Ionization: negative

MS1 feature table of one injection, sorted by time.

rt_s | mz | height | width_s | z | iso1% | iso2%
1138 | 152.899 | 7.6e0 | 3 | - | - | -
1138 | 194.891 | 3.0e0 | 6 | - | - | -
1139 | 347.786 | 6.1e0 | 3 | - | - | -
1139 | 537.699 | 6.1e0 | 4 | - | - | -
1140 | 158.892 | 1.1e1 | 6 | - | - | -
1140 | 453.797 | 6.1e0 | 3 | - | - | -
1140 | 134.872 | 5.1e0 | 6 | - | - | -
1141 | 263.868 | 1.4e1 | 2 | - | - | -
1141 | 660.683 | 3.0e0 | 4 | - | - | -
1141 | 363.793 | 4.1e0 | 2 | - | - | -
1141 | 105.934 | 4.1e0 | 6 | - | - | -
1141 | 143.901 | 3.0e0 | 3 | - | - | -
1142 | 183.015 | 1.4e1 | 4 | - | - | -
1142 | 178.978 | 1.2e1 | 4 | - | - | -
1142 | 261.863 | 6.1e0 | 3 | - | - | -
1142 | 165.907 | 5.1e0 | 6 | - | - | -
1143 | 160.889 | 1.2e1 | 3 | - | - | -
1143 | 623.719 | 2.0e0 | 4 | - | - | -
1143 | 700.645 | 2.0e0 | 5 | - | - | -
1143 | 150.915 | 8.7e0 | 4 | - | - | -
1143 | 152.898 | 8.1e0 | 3 | - | - | -
1144 | 218.873 | 1.8e1 | 3 | - | - | -
1144 | 118.989 | 7.1e0 | 4 | - | - | -
1144 | 178.852 | 3.0e0 | 4 | - | - | -
1144 | 146.939 | 2.9e1 | 8 | - | - | -
1144 | 129.939 | 2.0e0 | 4 | - | - | -
1144 | 215.838 | 2.0e0 | 3 | - | - | -
1146 | 116.929 | 2.2e1 | 5 | - | - | -
1146 | 161.901 | 5.1e0 | 3 | - | - | -
1146 | 172.882 | 4.1e0 | 4 | - | - | -
1146 | 358.823 | 4.1e0 | 4 | - | - | -
1146 | 162.937 | 3.0e0 | 4 | - | - | -
1146 | 190.874 | 7.1e0 | 5 | - | - | -
1146 | 101.938 | 6.1e0 | 11 | - | - | -
1147 | 207.923 | 3.0e0 | 4 | - | - | -
1147 | 186.878 | 3.0e0 | 3 | - | - | -
1147 | 202.928 | 2.0e0 | 4 | - | - | -
1148 | 134.988 | 1.1e1 | 9 | - | - | -
1148 | 233.908 | 5.1e0 | 4 | - | - | -
1148 | 162.894 | 1.6e1 | 7 | - | - | -
1148 | 613.694 | 6.1e0 | 3 | - | - | -
1148 | 115.921 | 3.0e0 | 6 | - | - | -
1149 | 156.894 | 1.1e1 | 8 | - | - | -
1149 | 104.925 | 5.1e0 | 8 | - | - | -
1149 | 172.865 | 4.1e0 | 3 | - | - | -
1149 | 145.930 | 1.3e1 | 7 | - | - | -
1149 | 159.892 | 1.1e1 | 6 | - | - | -
1149 | 295.853 | 2.0e0 | 5 | - | - | -
1150 | 429.811 | 4.1e0 | 4 | - | - | -
1150 | 112.992 | 2.0e0 | 6 | - | - | -
1150 | 173.869 | 2.0e1 | 7 | - | - | -
1150 | 100.937 | 7.4e0 | 5 | - | - | -
1150 | 674.661 | 2.0e0 | 4 | - | - | -
1151 | 190.930 | 2.4e1 | 20 | - | - | -
1151 | 146.937 | 2.2e1 | 3 | - | - | -
1151 | 218.874 | 1.7e1 | 5 | - | - | -
1151 | 334.795 | 4.1e0 | 4 | - | - | -
1151 | 174.875 | 1.1e1 | 6 | - | - | -
1152 | 178.871 | 3.0e0 | 2 | - | - | -
1152 | 142.948 | 3.0e0 | 8 | - | - | -
1153 | 235.865 | 3.0e0 | 3 | - | - | -
1153 | 229.013 | 4.1e0 | 4 | - | - | -
1154 | 162.897 | 1.7e1 | 6 | - | - | -
1154 | 178.977 | 8.1e0 | 6 | - | - | -
1154 | 117.929 | 4.1e0 | 5 | - | - | -
1154 | 656.665 | 3.0e0 | 4 | - | - | -
1154 | 146.941 | 2.6e1 | 6 | - | - | -
1154 | 116.928 | 1.8e1 | 8 | - | - | -
1154 | 162.983 | 1.6e1 | 4 | - | - | -
1155 | 160.892 | 1.1e1 | 7 | - | - | -
1155 | 134.862 | 4.1e0 | 5 | - | - | -
1156 | 128.931 | 6.1e0 | 6 | - | - | -
1157 | 173.870 | 1.7e1 | 6 | - | - | -
1157 | 162.891 | 1.0e1 | 7 | - | - | -
1158 | 150.907 | 7.1e0 | 3 | - | - | -
1158 | 105.938 | 7.1e0 | 5 | - | - | -
1158 | 364.814 | 3.0e0 | 3 | - | - | -
1158 | 178.980 | 9.8e0 | 7 | - | - | -
1158 | 150.926 | 6.1e0 | 4 | - | - | -
1159 | 152.889 | 5.6e0 | 3 | - | - | -
1160 | 160.890 | 8.2e0 | 3 | - | - | -
1160 | 158.893 | 6.1e0 | 5 | - | - | -
1160 | 162.897 | 1.1e1 | 5 | - | - | -
1160 | 469.782 | 1.0e1 | 5 | - | - | -
1160 | 175.871 | 4.1e0 | 3 | - | - | -
1160 | 165.903 | 4.1e0 | 5 | - | - | -
1160 | 543.722 | 4.1e0 | 4 | - | - | -
1161 | 118.991 | 8.1e0 | 10 | - | - | -
1162 | 294.832 | 6.1e0 | 4 | - | - | -
1162 | 263.868 | 1.3e1 | 5 | - | - | -
1163 | 134.988 | 1.3e1 | 6 | - | - | -
1163 | 115.916 | 4.1e0 | 8 | - | - | -
1163 | 118.942 | 3.5e0 | 9 | - | - | -
1164 | 129.934 | 3.0e0 | 4 | - | - | -
1164 | 352.858 | 1.0e1 | 6 | - | - | -
1165 | 180.903 | 8.1e0 | 8 | - | - | -
1165 | 162.984 | 1.3e1 | 3 | - | - | -
1166 | 134.863 | 4.1e0 | 3 | - | - | -
